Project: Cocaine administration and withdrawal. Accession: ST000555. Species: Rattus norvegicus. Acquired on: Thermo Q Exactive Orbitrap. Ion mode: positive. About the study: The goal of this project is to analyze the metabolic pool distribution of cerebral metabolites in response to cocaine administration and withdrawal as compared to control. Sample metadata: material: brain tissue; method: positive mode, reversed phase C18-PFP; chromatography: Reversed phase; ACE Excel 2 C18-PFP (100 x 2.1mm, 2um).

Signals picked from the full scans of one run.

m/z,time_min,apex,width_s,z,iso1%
281.9,6.27,3.3e4,9,-,-
305.8,6.27,3.2e4,3,-,-
307.9,6.27,3.0e4,5,-,-
272.1,6.27,2.9e4,20,-,-
285.9,6.27,2.9e4,7,-,-
241.0,6.27,2.8e4,9,-,-
318.0,6.27,2.8e4,23,-,-
239.1,6.27,2.8e4,30,-,-
128.2,6.27,2.7e4,15,-,-
264.0,6.27,2.7e4,11,-,-
311.6,6.27,2.7e4,10,-,-
304.9,6.27,2.4e4,7,-,-
521.0,6.27,2.4e4,3,-,-
190.1,6.27,2.2e4,17,-,-
455.3,6.27,2.2e4,4,-,-
295.0,6.29,7.7e4,6,-,-
221.1,6.29,3.6e4,10,-,-
246.1,6.29,3.0e4,9,-,-
410.6,6.30,2.2e4,3,-,-
147.1,6.30,5.2e4,12,-,-
295.8,6.30,4.4e4,12,-,-
308.9,6.30,4.0e4,11,-,-
224.0,6.31,5.2e4,20,-,-
293.9,6.31,3.1e4,12,-,-
463.7,6.31,2.4e4,4,-,-
280.0,6.32,3.4e4,20,-,-
309.8,6.32,3.1e4,20,-,-
219.1,6.32,2.4e4,22,-,-
84.2,6.32,2.2e4,10,-,-
225.0,6.32,2.6e4,29,-,-
250.0,6.34,2.4e4,21,-,-
95.6,6.36,9.4e4,6,-,-
209.2,6.36,8.0e4,21,-,-
193.2,6.42,4.5e4,20,-,-
95.9,6.45,9.0e4,6,-,-
191.0,6.50,2.9e4,19,-,-
210.8,6.54,8.5e4,24,-,-
179.1,6.59,4.7e4,35,-,-
96.1,6.63,4.4e4,7,-,-
151.1,6.68,9.7e4,30,-,-
